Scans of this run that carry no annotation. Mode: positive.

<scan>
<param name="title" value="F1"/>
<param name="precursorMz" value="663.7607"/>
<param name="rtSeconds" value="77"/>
<m_z>607.281 495.043 551.145 552.277 551.351 608.337 496.196 289.897 530.990 626.054 495.249 607.980 353.928 473.232 607.597 450.021 618.097 655.491 361.960 333.930 549.229 654.151</m_z>
<RelativeIntensity>100 62 57 34 31 24 19 15 14 12 11 11 11 9 9 9 9 9 8 6 6 6</RelativeIntensity>
</scan>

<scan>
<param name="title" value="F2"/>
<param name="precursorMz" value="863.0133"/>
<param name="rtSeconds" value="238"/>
<m_z>442.970 442.008 441.009 440.006 444.019</m_z>
<RelativeIntensity>100 22 20 4 1</RelativeIntensity>
</scan>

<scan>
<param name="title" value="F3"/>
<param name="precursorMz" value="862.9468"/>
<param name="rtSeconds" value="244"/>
<m_z>442.937 440.937 441.943 703.210 816.584 440.004 843.018 801.241 608.147 395.990 474.334 745.084 709.178 860.522 711.491 827.820 743.929 413.022 675.491 751.179 603.209 823.178</m_z>
<RelativeIntensity>100 57 47 5 5 4 4 4 4 4 4 3 3 3 3 3 3 3 3 2 2 2</RelativeIntensity>
</scan>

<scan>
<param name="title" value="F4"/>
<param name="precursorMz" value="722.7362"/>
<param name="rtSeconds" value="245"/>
<m_z>576.288 577.286 414.125 343.058 578.319 686.179 415.107 543.243 397.161 384.272 705.245 627.210 660.240 260.116 659.359 653.617 577.686 575.272 706.022 469.272 630.116 692.272</m_z>
<RelativeIntensity>100 36 27 8 6 6 6 5 5 4 4 4 4 4 4 4 3 3 3 3 3 3</RelativeIntensity>
</scan>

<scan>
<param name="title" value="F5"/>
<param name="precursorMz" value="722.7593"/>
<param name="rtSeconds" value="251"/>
<m_z>576.316 414.132 577.256 415.161 704.273 395.993 396.196 720.374 670.147 416.045 397.130 578.271 575.804 426.991 689.147 703.331 690.214 578.089 374.709 381.178 704.627 348.022</m_z>
<RelativeIntensity>100 45 17 14 8 7 7 7 6 6 5 5 5 4 4 4 4 4 3 3 3 3</RelativeIntensity>
</scan>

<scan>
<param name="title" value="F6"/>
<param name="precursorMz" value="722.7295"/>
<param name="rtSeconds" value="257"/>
<m_z>576.262 720.442 538.375 702.230 577.301 382.116 705.366 413.067 575.336 390.710 720.614 704.431 414.179 413.959 702.511 704.177 354.803 297.928 396.193 630.115 511.086 292.992</m_z>
<RelativeIntensity>100 80 31 31 29 25 25 24 23 22 21 21 20 20 19 19 18 16 14 13 12 11</RelativeIntensity>
</scan>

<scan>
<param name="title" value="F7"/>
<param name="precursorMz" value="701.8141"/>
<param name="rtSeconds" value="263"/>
<m_z>684.427 683.406 475.116 588.315 570.307 476.138 457.089 362.016 659.414 589.237 685.515 571.265 362.280 380.015 699.553 415.178 581.897 458.167 681.273 433.226 558.897 456.271</m_z>
<RelativeIntensity>100 99 79 75 40 32 29 28 25 23 18 15 14 13 12 11 10 10 9 9 8 8</RelativeIntensity>
</scan>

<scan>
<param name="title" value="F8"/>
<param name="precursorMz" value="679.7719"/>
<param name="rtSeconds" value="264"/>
<m_z>661.440 662.454 548.399 435.088 549.194 661.043 321.917 436.106 567.340 663.242 525.867 435.333 669.092 352.897 436.963 503.100 322.225 662.727 634.054 644.317 454.200 550.241</m_z>
<RelativeIntensity>100 36 33 26 25 23 14 14 14 13 12 11 11 11 11 9 9 8 8 8 8 8</RelativeIntensity>
</scan>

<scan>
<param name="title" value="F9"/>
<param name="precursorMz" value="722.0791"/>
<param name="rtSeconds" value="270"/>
<m_z>704.409 705.360 720.369 576.274 574.303 414.173 412.178 577.302 575.292 413.223 558.372 702.468 559.227 396.077 704.742 394.145 397.188</m_z>
<RelativeIntensity>100 44 23 20 15 12 8 8 7 5 4 3 2 2 2 2 1</RelativeIntensity>
</scan>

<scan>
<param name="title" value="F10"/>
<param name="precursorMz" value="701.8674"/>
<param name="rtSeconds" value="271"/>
<m_z>457.063 681.898 683.277 659.178 683.560 684.210 682.144 675.932 475.091 611.959 642.272 362.178 670.178 474.866 331.053 535.178 243.957 671.302 618.809 528.086 682.328 691.209</m_z>
<RelativeIntensity>100 94 84 57 50 44 41 39 35 30 24 22 22 21 21 19 18 17 17 17 13 12</RelativeIntensity>
</scan>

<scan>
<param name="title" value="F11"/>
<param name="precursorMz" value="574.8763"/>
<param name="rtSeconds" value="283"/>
<m_z>412.117 413.117 414.163 558.179 380.090 558.386 394.181 557.264 556.249 381.097 326.178 526.147 552.022 410.086 182.084 254.991 403.859 502.897 236.053 457.991 414.412 352.053</m_z>
<RelativeIntensity>100 20 19 11 8 7 7 5 5 4 4 4 4 4 3 3 3 3 3 3 3 2</RelativeIntensity>
</scan>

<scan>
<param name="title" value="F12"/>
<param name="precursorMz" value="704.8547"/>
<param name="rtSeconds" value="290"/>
<m_z>558.348 396.120 560.298 559.236 378.085 397.130 559.424 688.210 660.059 671.023 584.290 482.084 563.740 684.303 672.335 423.053 631.553 575.085 381.115 600.196 613.991 396.907</m_z>
<RelativeIntensity>100 61 26 22 16 12 9 6 6 6 6 5 5 5 5 5 4 4 4 4 4 4</RelativeIntensity>
</scan>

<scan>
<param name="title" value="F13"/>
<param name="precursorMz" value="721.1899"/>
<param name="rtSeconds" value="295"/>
<m_z>574.275 412.070 704.403 576.273 575.317 413.088 394.086 412.262 380.143 414.135 558.318 560.293 396.157 381.031 577.223 704.573 692.301 577.469 266.944 201.885 397.046 719.449</m_z>
<RelativeIntensity>100 44 37 33 28 15 14 14 13 12 6 6 5 4 4 3 2 2 2 1 1 1</RelativeIntensity>
</scan>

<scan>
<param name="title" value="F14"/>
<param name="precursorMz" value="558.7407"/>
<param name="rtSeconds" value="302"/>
<m_z>398.135 440.160 380.193 381.164 366.120 441.186 204.099 399.100 367.151 353.126 498.189 400.113 382.090 442.207 382.266 206.088 325.865 396.035 259.152 482.180 272.003 512.053</m_z>
<RelativeIntensity>100 97 59 47 36 36 22 19 15 13 9 7 7 7 6 5 4 4 4 4 4 3</RelativeIntensity>
</scan>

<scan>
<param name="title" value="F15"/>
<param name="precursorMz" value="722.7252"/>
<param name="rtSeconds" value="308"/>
<m_z>704.424 705.397 576.299 706.397 702.448 414.172 720.347 398.102 378.173 703.438 560.309 558.323 577.296 396.209 630.377 578.365 559.368 415.131 412.096 574.233 416.117 561.319</m_z>
<RelativeIntensity>100 53 15 14 11 9 5 4 4 4 3 3 3 3 3 3 2 1 1 1 1 1</RelativeIntensity>
</scan>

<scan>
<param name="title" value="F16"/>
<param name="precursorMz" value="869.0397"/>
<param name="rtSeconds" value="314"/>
<m_z>706.434 722.432 398.154 707.398 723.401 399.142 724.435 708.401 380.204 560.291 561.291 722.818 707.794 400.098 366.132 367.141 708.591</m_z>
<RelativeIntensity>100 99 65 40 38 16 12 7 5 4 3 2 2 2 2 1 1</RelativeIntensity>
</scan>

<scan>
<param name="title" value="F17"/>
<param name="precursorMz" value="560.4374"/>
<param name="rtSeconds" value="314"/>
<m_z>398.171 399.126 380.176 400.158 366.203 381.205 367.211</m_z>
<RelativeIntensity>100 26 11 3 2 2 1</RelativeIntensity>
</scan>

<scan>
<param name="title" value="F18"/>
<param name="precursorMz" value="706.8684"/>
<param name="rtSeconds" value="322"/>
<m_z>560.292 398.208 561.276 399.177 380.178 562.263 366.217 381.144 400.209 367.272</m_z>
<RelativeIntensity>100 46 36 13 8 6 3 2 2 1</RelativeIntensity>
</scan>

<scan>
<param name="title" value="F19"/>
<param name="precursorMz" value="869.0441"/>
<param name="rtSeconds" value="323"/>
<m_z>722.404 706.404 723.431 707.429 398.166 724.381 399.154 560.290 353.178 561.229 850.506 708.234 848.465 852.458 510.245 366.209 380.162 722.705 849.523 400.059 379.917 658.335</m_z>
<RelativeIntensity>100 89 39 34 24 12 10 10 6 5 5 5 4 3 3 3 3 3 3 3 3 2</RelativeIntensity>
</scan>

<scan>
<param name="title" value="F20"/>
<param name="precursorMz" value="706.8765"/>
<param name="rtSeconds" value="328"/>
<m_z>560.297 398.178 561.297 399.183 380.203 562.268 366.171 381.139 367.204 400.175</m_z>
<RelativeIntensity>100 47 33 11 8 6 4 3 2 2</RelativeIntensity>
</scan>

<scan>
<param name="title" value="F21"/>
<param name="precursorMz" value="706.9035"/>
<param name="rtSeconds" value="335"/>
<m_z>560.288 398.153 561.292 399.183 562.297 380.225 381.175 674.388 366.235 704.387 367.150 586.384 574.392</m_z>
<RelativeIntensity>100 45 29 11 7 6 4 4 3 3 2 2 2</RelativeIntensity>
</scan>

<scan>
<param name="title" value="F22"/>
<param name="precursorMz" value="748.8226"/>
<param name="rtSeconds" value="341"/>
<m_z>560.320 688.405 588.319 561.297 398.141 689.386 618.327 380.269 589.391 426.155 690.349 602.233 562.326 399.117 542.276 746.402 603.307 381.176 427.185 686.355 619.410 644.172</m_z>
<RelativeIntensity>100 93 47 43 36 25 18 15 11 10 8 8 7 7 6 6 5 5 5 5 3 3</RelativeIntensity>
</scan>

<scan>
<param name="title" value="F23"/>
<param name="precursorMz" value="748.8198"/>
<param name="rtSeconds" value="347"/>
<m_z>380.166 426.133 688.390 586.306 602.260 560.309 398.149 381.153 603.274 427.185 587.329 588.270 689.384 604.331 704.446 382.231 589.252 561.323 399.158 440.140 731.366 542.176</m_z>
<RelativeIntensity>100 91 88 68 55 44 44 37 27 27 26 18 17 11 8 8 8 7 7 6 6 5</RelativeIntensity>
</scan>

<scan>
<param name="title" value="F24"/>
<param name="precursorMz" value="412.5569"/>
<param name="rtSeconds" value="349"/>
<m_z>397.075 410.051 368.118 219.137 395.109 393.037 394.370 224.990 216.897 369.803 206.174 258.178 126.002 254.990 394.129 250.991 136.145 396.061 307.928 151.022 234.074 144.991</m_z>
<RelativeIntensity>100 97 47 45 41 30 26 21 18 17 17 15 13 11 11 10 10 9 9 8 8 8</RelativeIntensity>
</scan>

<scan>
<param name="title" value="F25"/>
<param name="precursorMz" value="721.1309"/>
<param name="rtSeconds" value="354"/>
<m_z>574.251 704.334 412.217 380.151 704.523 576.366 575.428 398.146 701.130 558.991 703.368 700.772 573.375 410.116 692.429 701.323 701.583 242.084 223.116 546.335 705.414 674.490</m_z>
<RelativeIntensity>100 87 54 50 37 22 21 18 18 17 17 15 13 12 12 11 10 10 10 10 10 9</RelativeIntensity>
</scan>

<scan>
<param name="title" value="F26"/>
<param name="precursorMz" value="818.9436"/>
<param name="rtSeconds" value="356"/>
<m_z>704.413 705.386 560.313 706.405 561.302 707.424 774.542 630.331 618.360 398.163 380.146 816.544 589.324 588.385 562.261 396.185 631.310 775.383 558.232 708.411 619.252 632.350</m_z>
<RelativeIntensity>100 35 32 23 13 9 6 6 5 5 4 4 3 3 3 2 2 2 2 2 2 2</RelativeIntensity>
</scan>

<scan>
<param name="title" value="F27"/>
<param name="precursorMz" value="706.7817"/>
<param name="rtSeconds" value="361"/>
<m_z>560.305 398.166 561.237 399.117 561.391 562.376 380.124 381.166 366.132 704.499 384.126 644.295 400.178 367.142 645.647</m_z>
<RelativeIntensity>100 44 27 12 7 7 7 4 3 2 2 1 1 1 1</RelativeIntensity>
</scan>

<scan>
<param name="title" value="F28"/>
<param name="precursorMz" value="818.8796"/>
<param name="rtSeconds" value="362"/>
<m_z>704.433 705.410 560.307 706.393 561.321 816.470 707.449 618.289 774.495 398.147 380.196 630.346 674.333 619.404 775.486 631.355 588.272 673.400 562.286 670.371 788.539 589.300</m_z>
<RelativeIntensity>100 45 28 27 12 11 9 6 5 5 4 4 4 3 3 2 2 2 2 2 2 1</RelativeIntensity>
</scan>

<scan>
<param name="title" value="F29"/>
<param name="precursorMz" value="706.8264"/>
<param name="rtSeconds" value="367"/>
<m_z>560.284 398.165 561.286 399.122 380.183 562.235 381.190 400.153 366.281 689.326 554.210 383.053 688.085 366.051 367.220 412.134</m_z>
<RelativeIntensity>100 53 37 11 6 4 4 3 3 2 2 1 1 1 1 1</RelativeIntensity>
</scan>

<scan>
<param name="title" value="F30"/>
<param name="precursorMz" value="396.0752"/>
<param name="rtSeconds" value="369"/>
<m_z>381.124 380.125 156.985 172.947 150.079 366.056 171.048 144.995 164.067 162.085 269.028 175.083 325.073 168.996 143.046 379.176 142.007 336.898 152.991 382.035 301.116 126.042</m_z>
<RelativeIntensity>100 82 50 45 45 42 42 40 37 30 28 24 21 21 19 19 15 15 15 15 15 14</RelativeIntensity>
</scan>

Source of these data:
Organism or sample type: Fungi
Instrument: amaZon X
Preparation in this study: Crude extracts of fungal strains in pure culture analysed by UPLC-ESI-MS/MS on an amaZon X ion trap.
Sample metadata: method: UPLC-ESI-MS/MS, amaZon X; material: crude extract of pure fungal culture; setting: root endosphere isolate
Data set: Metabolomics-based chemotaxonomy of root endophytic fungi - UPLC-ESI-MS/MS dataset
